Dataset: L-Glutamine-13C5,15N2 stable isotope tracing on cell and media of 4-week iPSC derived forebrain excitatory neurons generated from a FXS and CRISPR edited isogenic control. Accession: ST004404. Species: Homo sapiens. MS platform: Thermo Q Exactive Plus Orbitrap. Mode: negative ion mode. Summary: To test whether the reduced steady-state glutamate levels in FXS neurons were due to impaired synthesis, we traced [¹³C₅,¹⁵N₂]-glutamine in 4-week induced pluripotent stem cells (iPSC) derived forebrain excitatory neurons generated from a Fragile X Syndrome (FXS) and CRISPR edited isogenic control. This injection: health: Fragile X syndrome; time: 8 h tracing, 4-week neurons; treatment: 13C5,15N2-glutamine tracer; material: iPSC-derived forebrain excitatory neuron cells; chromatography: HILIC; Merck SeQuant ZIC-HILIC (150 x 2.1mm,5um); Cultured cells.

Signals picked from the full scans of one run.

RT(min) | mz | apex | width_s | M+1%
1.88 | 96.019 | 2.2e5 | 6 | -
1.88 | 166.025 | 2.2e5 | 9 | -
1.88 | 167.045 | 2.2e5 | 21 | -
1.88 | 192.052 | 1.9e5 | 6 | -
1.88 | 190.081 | 1.9e5 | 17 | -
1.88 | 107.011 | 1.9e5 | 6 | -
1.88 | 233.068 | 1.7e5 | 16 | -
1.88 | 251.069 | 1.7e5 | 4 | -
1.88 | 214.092 | 1.7e5 | 6 | -
1.88 | 228.100 | 1.6e5 | 6 | -
1.88 | 195.052 | 1.6e5 | 11 | -
1.88 | 306.111 | 1.6e5 | 4 | 10
1.88 | 209.067 | 1.6e5 | 13 | -
1.88 | 178.025 | 1.6e5 | 7 | -
1.88 | 178.098 | 1.4e5 | 7 | -
1.88 | 312.122 | 1.3e5 | 20 | -
1.88 | 236.079 | 1.3e5 | 6 | -
1.88 | 307.106 | 1.3e5 | 4 | -
1.88 | 322.142 | 1.2e5 | 4 | -
1.88 | 224.069 | 1.2e5 | 4 | -
1.88 | 231.052 | 1.2e5 | 4 | -
1.91 | 133.015 | 2.3e5 | 13 | -
1.91 | 135.970 | 1.9e5 | 11 | -
1.91 | 240.108 | 1.2e5 | 4 | -
1.91 | 273.075 | 9.9e4 | 4 | -
1.91 | 265.148 | 6.7e5 | 10 | 18
1.93 | 121.028 | 3.7e5 | 16 | -
1.93 | 239.060 | 3.0e5 | 11 | -
1.93 | 128.932 | 1.9e5 | 30 | -
1.93 | 313.079 | 1.4e5 | 11 | -
1.96 | 221.068 | 2.2e5 | 7 | -
1.96 | 447.135 | 4.0e5 | 9 | 24
1.96 | 223.028 | 1.5e5 | 14 | -
1.98 | 106.036 | 3.6e5 | 13 | -
1.98 | 163.050 | 2.2e5 | 29 | -
1.98 | 109.051 | 2.2e5 | 13 | -
1.98 | 252.074 | 2.1e5 | 7 | -
1.98 | 106.004 | 1.8e5 | 10 | -
1.98 | 205.109 | 1.7e5 | 9 | -
1.98 | 108.027 | 1.5e5 | 11 | -
1.98 | 211.082 | 1.5e5 | 13 | -
1.98 | 268.069 | 9.4e4 | 7 | -
2.00 | 141.020 | 4.1e5 | 7 | -
2.00 | 195.067 | 4.1e5 | 70 | -
2.00 | 215.105 | 3.2e5 | 29 | -
2.00 | 175.098 | 2.8e5 | 13 | -
2.00 | 226.092 | 1.9e5 | 4 | -
2.00 | 228.053 | 1.8e5 | 7 | -
2.00 | 203.076 | 1.8e5 | 6 | -
2.00 | 219.052 | 1.7e5 | 9 | -
2.00 | 229.109 | 1.6e5 | 7 | -
2.00 | 292.096 | 1.5e5 | 4 | -
2.00 | 197.046 | 1.5e5 | 6 | -
2.00 | 192.052 | 1.5e5 | 6 | -
2.00 | 248.115 | 1.5e5 | 4 | -
2.00 | 129.031 | 1.4e5 | 6 | -
2.00 | 225.078 | 1.4e5 | 7 | -
2.00 | 246.063 | 1.3e5 | 4 | -
2.00 | 261.090 | 1.3e5 | 4 | -
2.00 | 262.095 | 1.2e5 | 4 | -
2.00 | 243.064 | 1.2e5 | 7 | -
2.00 | 140.034 | 1.1e5 | 6 | -
2.00 | 157.086 | 1.1e5 | 6 | -
2.03 | 134.046 | 5.9e5 | 9 | -
2.03 | 236.096 | 3.3e5 | 9 | -
2.03 | 374.245 | 2.3e5 | 9 | 21
2.03 | 163.025 | 1.4e5 | 13 | -
2.05 | 121.028 | 3.4e5 | 10 | -
2.07 | 269.140 | 3.1e5 | 7 | 6
2.07 | 172.957 | 1.9e5 | 13 | -
2.07 | 185.154 | 1.8e5 | 16 | -
2.07 | 211.134 | 1.7e5 | 9 | -
2.07 | 428.114 | 1.7e5 | 9 | -
2.07 | 265.109 | 1.2e5 | 6 | -
2.10 | 171.138 | 5.0e5 | 17 | -
2.10 | 199.170 | 4.5e5 | 17 | -
2.10 | 106.036 | 3.3e5 | 7 | -
2.10 | 120.043 | 1.9e5 | 6 | -
2.10 | 143.070 | 1.2e5 | 6 | -
2.10 | 387.100 | 1.2e5 | 7 | -
2.10 | 275.090 | 1.1e5 | 4 | -
2.10 | 130.050 | 1.1e5 | 10 | -
2.10 | 247.084 | 9.6e4 | 4 | -
2.10 | 284.091 | 9.4e4 | 4 | -
2.10 | 244.103 | 9.2e4 | 4 | -
2.12 | 106.044 | 3.6e5 | 10 | -
2.12 | 106.037 | 2.5e5 | 6 | -
2.12 | 144.043 | 2.0e5 | 4 | -
2.12 | 280.132 | 2.0e5 | 4 | -
2.12 | 163.050 | 1.8e5 | 6 | -
2.12 | 209.154 | 1.5e5 | 6 | -
2.12 | 161.054 | 1.4e5 | 6 | -
2.12 | 228.100 | 1.4e5 | 4 | -
2.12 | 235.083 | 1.4e5 | 4 | -
2.12 | 223.083 | 1.3e5 | 6 | -
2.12 | 242.080 | 1.2e5 | 4 | -
2.12 | 243.089 | 1.1e5 | 4 | -
2.12 | 224.069 | 1.1e5 | 4 | -
2.12 | 295.106 | 1.0e5 | 4 | -
2.12 | 233.079 | 1.0e5 | 4 | -
